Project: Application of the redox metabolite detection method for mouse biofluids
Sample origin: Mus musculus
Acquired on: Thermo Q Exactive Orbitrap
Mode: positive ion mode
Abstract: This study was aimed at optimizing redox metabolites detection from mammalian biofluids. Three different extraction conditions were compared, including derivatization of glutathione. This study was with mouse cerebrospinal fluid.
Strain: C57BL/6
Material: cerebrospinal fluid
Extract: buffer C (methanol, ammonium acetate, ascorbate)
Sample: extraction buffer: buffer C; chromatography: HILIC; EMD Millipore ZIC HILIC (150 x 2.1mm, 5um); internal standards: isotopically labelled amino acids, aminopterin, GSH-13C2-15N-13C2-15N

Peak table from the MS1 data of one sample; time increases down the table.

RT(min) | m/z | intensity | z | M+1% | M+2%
15.34 | 155.154 | 2.4e4 | - | - | -
15.34 | 314.147 | 2.4e4 | - | - | -
15.34 | 352.921 | 2.3e4 | - | - | -
15.34 | 129.139 | 2.2e4 | - | - | -
15.34 | 166.123 | 2.1e4 | - | - | -
15.34 | 291.252 | 2.0e4 | - | - | -
15.34 | 169.170 | 1.8e4 | - | - | -
15.37 | 421.321 | 3.9e4 | - | - | -
15.37 | 581.325 | 1.9e4 | - | - | -
15.37 | 145.122 | 1.8e4 | - | - | -
15.39 | 162.929 | 8.9e4 | - | - | -
15.39 | 175.133 | 2.4e4 | - | - | -
15.39 | 200.201 | 2.3e4 | - | - | -
15.39 | 261.946 | 1.9e4 | - | - | -
15.42 | 172.133 | 1.0e5 | - | - | -
15.42 | 340.267 | 5.5e4 | - | - | -
15.42 | 232.042 | 3.1e4 | - | - | -
15.42 | 326.280 | 3.0e4 | - | - | -
15.42 | 261.121 | 2.9e4 | - | - | -
15.42 | 137.984 | 2.9e4 | - | - | -
15.42 | 266.914 | 2.6e4 | - | - | -
15.42 | 203.143 | 2.0e4 | - | - | -
15.42 | 499.204 | 1.9e4 | - | - | -
15.42 | 151.121 | 1.7e4 | - | - | -
15.44 | 236.897 | 3.8e4 | - | - | -
15.44 | 230.175 | 3.0e4 | - | - | -
15.44 | 217.107 | 2.9e4 | - | - | -
15.44 | 417.238 | 2.8e4 | - | - | -
15.44 | 88.112 | 2.8e4 | - | - | -
15.44 | 74.079 | 2.7e4 | - | - | -
15.44 | 247.226 | 2.5e4 | - | - | -
15.44 | 614.482 | 2.4e4 | - | - | -
15.44 | 104.107 | 1.9e4 | - | - | -
15.44 | 154.050 | 1.9e4 | - | - | -
15.44 | 112.076 | 1.7e4 | - | - | -
15.44 | 250.891 | 1.6e4 | - | - | -
15.47 | 195.974 | 3.5e4 | - | - | -
15.47 | 160.120 | 2.6e4 | - | - | -
15.47 | 522.281 | 2.2e4 | - | - | -
15.47 | 159.065 | 1.9e4 | - | - | -
15.49 | 112.095 | 2.6e4 | - | - | -
15.49 | 290.268 | 2.5e4 | - | - | -
15.49 | 344.227 | 2.5e4 | - | - | -
15.49 | 211.108 | 1.6e4 | - | - | -
15.49 | 354.284 | 1.5e4 | - | - | -
15.52 | 143.081 | 3.1e4 | - | - | -
15.52 | 181.122 | 2.7e4 | - | - | -
15.52 | 327.252 | 1.9e4 | - | - | -
15.54 | 198.112 | 4.3e4 | - | - | -
15.54 | 125.038 | 3.8e4 | - | - | -
15.54 | 457.157 | 3.3e4 | - | - | -
15.54 | 260.912 | 3.1e4 | - | - | -
15.54 | 156.077 | 3.0e4 | - | - | -
15.54 | 280.162 | 2.6e4 | - | - | -
15.54 | 84.044 | 2.5e4 | - | - | -
15.54 | 431.384 | 2.5e4 | - | - | -
15.54 | 153.066 | 2.0e4 | - | - | -
15.54 | 152.118 | 2.0e4 | - | - | -
15.54 | 250.994 | 1.5e4 | - | - | -
15.57 | 308.279 | 2.8e4 | - | - | -
15.57 | 139.087 | 2.6e4 | - | - | -
15.57 | 127.123 | 2.4e4 | - | - | -
15.57 | 708.488 | 2.3e4 | - | - | -
15.57 | 101.071 | 2.2e4 | - | - | -
15.57 | 241.191 | 1.6e4 | - | - | -
15.57 | 339.131 | 1.6e4 | - | - | -
15.59 | 378.874 | 1.9e4 | - | - | -
15.59 | 129.066 | 1.5e4 | - | - | -
15.62 | 759.219 | 2.5e4 | - | - | -
15.62 | 175.112 | 1.9e4 | - | - | -
15.62 | 209.165 | 1.9e4 | - | - | -
15.62 | 138.103 | 1.7e4 | - | - | -
15.64 | 305.268 | 2.3e4 | - | - | -
15.64 | 177.112 | 2.2e4 | - | - | -
15.64 | 234.134 | 1.7e4 | - | - | -
15.67 | 74.099 | 7.1e4 | - | - | -
15.67 | 197.153 | 2.1e4 | - | - | -
15.69 | 206.067 | 3.4e4 | - | - | -
15.69 | 452.880 | 3.2e4 | - | - | -
15.69 | 239.128 | 2.4e4 | - | - | -
15.69 | 156.113 | 1.6e4 | - | - | -
15.69 | 211.952 | 1.4e4 | - | - | -
15.72 | 685.201 | 2.5e4 | - | - | -
15.72 | 251.046 | 2.5e4 | - | - | -
15.72 | 261.946 | 2.3e4 | - | - | -
15.72 | 129.091 | 1.9e4 | - | - | -
15.72 | 159.100 | 1.7e4 | - | - | -
15.74 | 128.071 | 3.2e4 | - | - | -
15.74 | 109.076 | 2.5e4 | - | - | -
15.74 | 187.133 | 2.0e4 | - | - | -
15.74 | 116.002 | 1.6e4 | - | - | -
15.77 | 280.104 | 3.5e4 | - | - | -
15.77 | 190.050 | 3.4e4 | - | - | -
15.77 | 89.107 | 2.5e4 | - | - | -
15.77 | 185.092 | 2.5e4 | - | - | -
15.77 | 512.415 | 2.3e4 | - | - | -
15.77 | 124.076 | 2.1e4 | - | - | -
15.77 | 136.076 | 1.9e4 | - | - | -
15.77 | 279.180 | 1.7e4 | - | - | -
15.79 | 139.018 | 9.2e4 | - | - | -
15.79 | 218.895 | 1.9e4 | - | - | -
15.79 | 144.102 | 1.8e4 | - | - | -
15.82 | 183.138 | 2.2e4 | - | - | -
15.82 | 154.948 | 2.1e4 | - | - | -
15.82 | 337.940 | 1.8e4 | - | - | -
15.82 | 118.094 | 1.7e4 | - | - | -
15.84 | 211.169 | 3.2e4 | - | - | -
15.84 | 354.284 | 1.9e4 | - | - | -
15.84 | 334.872 | 1.8e4 | - | - | -
15.87 | 405.299 | 2.8e4 | - | - | -
15.87 | 155.154 | 2.4e4 | - | - | -
15.87 | 364.136 | 2.0e4 | - | - | -
15.87 | 180.087 | 1.8e4 | - | - | -
15.89 | 153.127 | 2.8e4 | - | - | -
15.89 | 333.334 | 2.3e4 | - | - | -
15.89 | 154.123 | 2.1e4 | - | - | -
15.89 | 235.154 | 1.9e4 | - | - | -
15.89 | 170.129 | 1.9e4 | - | - | -
15.89 | 236.164 | 1.5e4 | - | - | -
15.89 | 211.180 | 1.5e4 | - | - | -
15.92 | 312.167 | 2.0e4 | - | - | -
15.92 | 468.389 | 1.9e4 | - | - | -
15.92 | 166.064 | 1.9e4 | - | - | -
15.92 | 300.923 | 1.9e4 | - | - | -
15.92 | 256.175 | 1.8e4 | - | - | -
15.92 | 103.956 | 1.7e4 | - | - | -
15.94 | 194.154 | 3.2e4 | - | - | -
15.94 | 173.201 | 2.3e4 | - | - | -
15.94 | 293.174 | 2.2e4 | - | - | -
15.94 | 166.086 | 2.1e4 | - | - | -
15.94 | 191.128 | 2.0e4 | - | - | -
15.94 | 439.220 | 2.0e4 | - | - | -
15.94 | 187.144 | 1.8e4 | - | - | -
15.94 | 121.101 | 1.8e4 | - | - | -
15.94 | 129.066 | 1.8e4 | - | - | -
15.97 | 124.112 | 3.6e4 | - | - | -
15.97 | 212.164 | 3.2e4 | - | - | -
15.97 | 165.139 | 3.1e4 | - | - | -
15.97 | 180.102 | 2.7e4 | - | - | -
15.97 | 200.201 | 2.6e4 | - | - | -
15.97 | 217.107 | 2.4e4 | - | - | -
15.97 | 708.487 | 2.3e4 | - | - | -
15.97 | 112.039 | 1.9e4 | - | - | -
15.97 | 284.149 | 1.9e4 | - | - | -
15.97 | 121.086 | 1.6e4 | - | - | -
16.00 | 141.066 | 2.1e4 | - | - | -
16.00 | 300.201 | 2.1e4 | - | - | -
16.02 | 151.075 | 1.6e4 | - | - | -
16.05 | 139.018 | 8.9e4 | - | - | -
16.05 | 252.123 | 2.7e4 | - | - | -
16.05 | 133.101 | 2.3e4 | - | - | -
16.07 | 332.005 | 2.3e4 | - | - | -
16.07 | 375.902 | 2.0e4 | - | - | -
16.10 | 214.032 | 5.3e4 | - | - | -
16.10 | 417.238 | 2.5e4 | - | - | -
16.10 | 126.066 | 2.4e4 | - | - | -
16.10 | 80.049 | 2.3e4 | - | - | -
16.10 | 210.112 | 2.0e4 | - | - | -
16.10 | 278.268 | 1.8e4 | - | - | -
16.10 | 138.103 | 1.7e4 | - | - | -
16.12 | 309.227 | 2.2e4 | - | - | -
16.12 | 182.009 | 2.0e4 | - | - | -
16.12 | 234.134 | 1.6e4 | - | - | -
16.15 | 96.957 | 7.0e4 | - | - | -
16.15 | 173.117 | 2.0e4 | - | - | -
16.15 | 239.128 | 1.9e4 | - | - | -
16.15 | 97.076 | 1.7e4 | - | - | -
16.15 | 400.883 | 1.4e4 | - | - | -
16.17 | 418.892 | 2.1e4 | - | - | -
16.20 | 126.091 | 2.4e4 | - | - | -
16.20 | 129.066 | 2.3e4 | - | - | -
16.22 | 141.102 | 2.4e4 | - | - | -
16.22 | 114.066 | 2.0e4 | - | - | -
16.22 | 759.220 | 1.8e4 | - | - | -
16.22 | 166.134 | 1.8e4 | - | - | -
16.22 | 614.482 | 1.8e4 | - | - | -
16.27 | 378.874 | 2.5e4 | - | - | -
16.27 | 166.046 | 2.4e4 | - | - | -
16.27 | 196.133 | 2.3e4 | - | - | -
16.27 | 153.102 | 2.2e4 | - | - | -
16.27 | 163.112 | 2.0e4 | - | - | -
16.30 | 191.128 | 2.5e4 | - | - | -
16.30 | 157.097 | 2.2e4 | - | - | -
16.30 | 155.081 | 1.8e4 | - | - | -
16.32 | 111.117 | 2.4e4 | - | - | -
16.32 | 200.201 | 2.0e4 | - | - | -
16.35 | 415.042 | 3.2e4 | - | - | -
16.35 | 499.204 | 2.6e4 | - | - | -
16.35 | 312.228 | 2.5e4 | - | - | -
16.35 | 708.487 | 2.4e4 | - | - | -
16.35 | 118.123 | 2.3e4 | - | - | -
16.35 | 545.460 | 2.3e4 | - | - | -
16.35 | 278.268 | 2.3e4 | - | - | -
16.35 | 184.133 | 2.2e4 | - | - | -
16.35 | 136.112 | 2.2e4 | - | - | -
16.35 | 112.039 | 2.0e4 | - | - | -
16.35 | 312.167 | 2.0e4 | - | - | -
16.35 | 153.139 | 1.9e4 | - | - | -
16.37 | 139.018 | 8.2e4 | - | - | -
16.37 | 122.096 | 3.9e4 | - | - | -
